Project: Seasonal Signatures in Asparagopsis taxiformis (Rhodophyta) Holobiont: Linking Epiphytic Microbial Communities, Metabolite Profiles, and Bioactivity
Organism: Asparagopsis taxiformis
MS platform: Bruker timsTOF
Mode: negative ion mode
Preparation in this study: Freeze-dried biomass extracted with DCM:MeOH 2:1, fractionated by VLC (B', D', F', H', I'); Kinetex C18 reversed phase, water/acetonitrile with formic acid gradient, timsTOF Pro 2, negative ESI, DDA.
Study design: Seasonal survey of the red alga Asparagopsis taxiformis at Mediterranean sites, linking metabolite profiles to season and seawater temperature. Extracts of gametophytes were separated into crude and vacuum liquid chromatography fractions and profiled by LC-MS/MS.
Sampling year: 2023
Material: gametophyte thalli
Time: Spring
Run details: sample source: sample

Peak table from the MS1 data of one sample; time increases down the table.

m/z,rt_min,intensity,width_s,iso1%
334.8973,6.33,3.9e3,120,-
269.2127,6.33,3.6e3,12,-
622.5601,6.33,3.4e3,5,-
592.6091,6.33,3.2e3,16,-
620.5615,6.33,3.1e3,6,-
642.5109,6.33,2.9e3,8,-
722.4361,6.33,2.8e3,5,-
494.6743,6.33,2.8e3,50,-
250.7542,6.33,1.7e3,27,-
512.6835,6.33,1.6e3,13,-
550.6810,6.33,1.6e3,10,-
244.9068,6.33,1.1e3,6,-
223.0288,6.35,5.3e3,6,-
756.4248,6.35,2.7e3,15,-
518.7591,6.35,2.1e3,6,-
239.0600,6.35,2.1e3,6,-
520.7570,6.35,1.8e3,10,-
252.7524,6.35,1.6e3,29,-
664.5982,6.35,1.4e3,6,-
774.4121,6.37,5.2e3,6,-
754.4263,6.37,4.9e3,12,-
780.4059,6.37,4.4e3,6,-
750.4299,6.37,2.7e3,13,-
204.9140,6.37,2.3e3,261,-
492.6759,6.37,2.2e3,51,-
496.6731,6.37,2.0e3,43,-
241.2180,6.37,1.8e3,20,-
758.4244,6.37,1.5e3,5,-
172.9109,6.37,1.2e3,60,-
664.5117,6.40,5.4e3,6,-
681.5204,6.40,5.2e3,5,-
752.4281,6.40,4.4e3,12,-
294.9047,6.40,4.2e3,128,-
683.5189,6.40,3.8e3,5,-
679.5215,6.40,3.7e3,5,-
725.5105,6.40,3.7e3,5,-
121.0296,6.40,3.6e3,10,-
723.5126,6.40,3.2e3,5,-
315.2549,6.40,3.1e3,11,-
727.5089,6.40,3.0e3,5,-
137.0245,6.40,2.5e3,7,-
662.5119,6.40,2.5e3,5,-
668.5089,6.42,4.9e3,6,-
630.5903,6.42,4.5e3,14,-
632.5887,6.42,3.9e3,18,-
414.7484,6.42,2.7e3,30,-
634.5868,6.42,2.4e3,20,-
312.9153,6.42,2.2e3,251,-
533.7076,6.44,4.9e3,7,-
537.7031,6.44,3.5e3,7,-
412.7500,6.44,2.4e3,44,-
628.5920,6.44,2.2e3,24,-
550.6642,6.44,1.8e3,11,-
328.8797,6.44,1.2e3,11,-
760.4336,6.46,3.8e3,7,-
415.1520,6.46,2.1e3,8,-
548.6656,6.46,1.7e3,10,-
340.8322,6.48,5.3e3,7,-
276.8001,6.48,3.9e3,128,-
640.5141,6.48,3.5e3,6,-
516.6983,6.48,3.3e3,9,-
766.4296,6.48,3.0e3,7,-
518.6962,6.48,2.7e3,6,-
514.7009,6.48,2.3e3,6,-
664.6147,6.48,1.9e3,7,-
678.5137,6.51,4.4e3,11,-
566.7459,6.51,3.6e3,9,-
700.4293,6.51,3.6e3,6,-
574.7401,6.51,3.1e3,29,-
457.9474,6.51,3.0e3,16,-
422.8374,6.51,2.6e3,6,-
576.7379,6.51,2.5e3,15,-
290.8173,6.51,2.1e3,6,-
662.6145,6.51,2.1e3,6,-
628.6619,6.51,1.9e3,11,-
380.7152,6.51,1.4e3,6,-
444.8122,6.51,1.1e3,7,-
277.1851,6.54,4.8e3,16,-
327.8941,6.54,2.6e3,5,-
572.7422,6.54,2.3e3,11,-
586.6009,6.54,2.1e3,15,-
682.5099,6.54,1.9e3,10,-
568.7439,6.54,1.9e3,7,-
325.8956,6.54,1.8e3,11,-
455.9497,6.54,1.5e3,11,-
534.6909,6.56,5.2e3,7,-
358.8246,6.56,4.9e3,7,-
562.6649,6.56,4.6e3,10,-
530.6953,6.56,4.4e3,7,-
271.2287,6.56,4.0e3,11,-
814.4606,6.56,3.9e3,5,-
824.4499,6.56,3.7e3,5,-
560.6667,6.56,3.3e3,5,-
564.6628,6.56,3.1e3,5,-
531.6734,6.56,3.0e3,5,-
498.7695,6.56,3.0e3,5,-
658.6050,6.56,2.7e3,7,-
470.7556,6.56,1.7e3,20,-
459.9458,6.56,1.5e3,13,-
354.8290,6.58,5.2e3,7,-
262.9218,6.58,3.7e3,10,-
257.1557,6.58,3.6e3,5,-
185.1550,6.58,2.8e3,5,-
245.9189,6.58,2.1e3,5,-
126.9217,6.58,1.7e3,39,-
372.9950,6.58,1.3e3,7,-
650.6304,6.58,1.3e3,11,-
652.6313,6.60,2.5e3,30,-
654.6297,6.60,2.2e3,34,-
313.1201,6.60,2.2e3,5,-
124.9247,6.60,1.6e3,42,-
472.7536,6.60,1.6e3,30,-
473.0745,6.62,3.1e3,10,-
138.9405,6.62,1.5e3,14,-
140.9380,6.62,1.2e3,9,-
400.6686,6.65,5.1e3,14,-
294.8442,6.65,4.3e3,7,-
431.1717,6.65,4.2e3,6,-
538.6193,6.65,4.2e3,5,-
145.0507,6.65,4.0e3,7,-
425.1593,6.65,3.6e3,6,-
297.1538,6.65,3.3e3,8,-
274.8219,6.65,3.0e3,20,-
230.8314,6.65,2.1e3,41,-
584.6050,6.65,1.7e3,14,-
536.6216,6.67,3.6e3,5,-
137.0248,6.67,2.9e3,8,-
513.0761,6.67,1.7e3,7,-
682.5213,6.69,4.4e3,9,-
712.5154,6.69,4.0e3,6,-
686.5178,6.69,3.6e3,9,-
398.6702,6.69,3.4e3,14,-
710.5155,6.69,3.4e3,8,-
402.6664,6.69,3.1e3,14,-
714.5151,6.69,2.8e3,6,-
766.4424,6.69,2.4e3,10,-
348.7551,6.69,2.2e3,16,-
680.5229,6.69,2.1e3,5,-
480.5945,6.69,1.9e3,12,-
482.5933,6.69,1.8e3,10,-
350.7525,6.69,1.8e3,13,-
246.8264,6.69,1.2e3,23,-
206.9505,6.71,4.7e3,142,-
379.2493,6.71,1.8e3,5,-
408.8311,6.73,4.3e3,16,-
406.8328,6.73,4.2e3,14,-
541.7061,6.75,4.1e3,7,-
543.7036,6.75,3.6e3,6,-
539.7075,6.75,2.8e3,6,-
380.8633,6.75,2.7e3,6,-
242.8307,6.75,1.4e3,49,-
269.2128,6.79,4.3e3,13,-
276.8199,6.79,3.3e3,20,-
162.9605,6.79,2.0e3,135,-
262.9223,6.81,4.4e3,6,-
482.7883,6.81,1.7e3,12,-
245.9191,6.81,1.5e3,6,-
480.7883,6.81,1.3e3,8,-
250.7538,6.81,1.0e3,12,-
518.6969,6.84,5.2e3,8,-
510.7043,6.84,5.0e3,7,-
652.6508,6.84,4.1e3,10,-
562.7136,6.84,4.1e3,9,-
656.6486,6.84,3.9e3,12,-
594.9649,6.84,3.8e3,8,-
154.0639,6.84,3.6e3,6,-
394.7427,6.84,3.4e3,6,-
564.7120,6.84,3.4e3,12,-
586.5689,6.84,3.1e3,7,-
362.8881,6.84,3.0e3,8,-
366.8843,6.84,2.7e3,10,-
560.7170,6.84,2.6e3,12,-
600.5858,6.84,2.5e3,7,-
612.6582,6.84,2.4e3,12,-
602.6676,6.84,2.3e3,9,-
572.7425,6.84,2.3e3,14,-
284.9607,6.84,1.9e3,7,-
446.8104,6.88,5.0e3,10,-
549.9200,6.88,2.8e3,7,-
260.8422,6.88,2.5e3,14,-
442.8148,6.88,1.9e3,7,-
410.8289,6.88,1.6e3,13,-
430.7608,6.88,1.6e3,29,-
596.6089,6.88,1.6e3,14,-
592.6115,6.88,1.6e3,13,-
496.8077,6.90,5.0e3,8,-
370.7569,6.90,4.7e3,8,-
258.8443,6.90,4.7e3,12,-
498.8059,6.90,4.5e3,10,-
642.5259,6.90,4.0e3,7,-
482.6743,6.90,3.5e3,12,-
359.1874,6.90,3.3e3,7,-
322.8397,6.90,3.2e3,8,-
484.6724,6.90,3.1e3,8,-
684.4995,6.90,2.6e3,8,-
480.6761,6.90,2.5e3,7,-
256.8463,6.90,2.4e3,12,-
522.6695,6.90,1.2e3,12,-
268.8464,6.94,5.2e3,7,-
772.4376,6.94,5.1e3,10,-
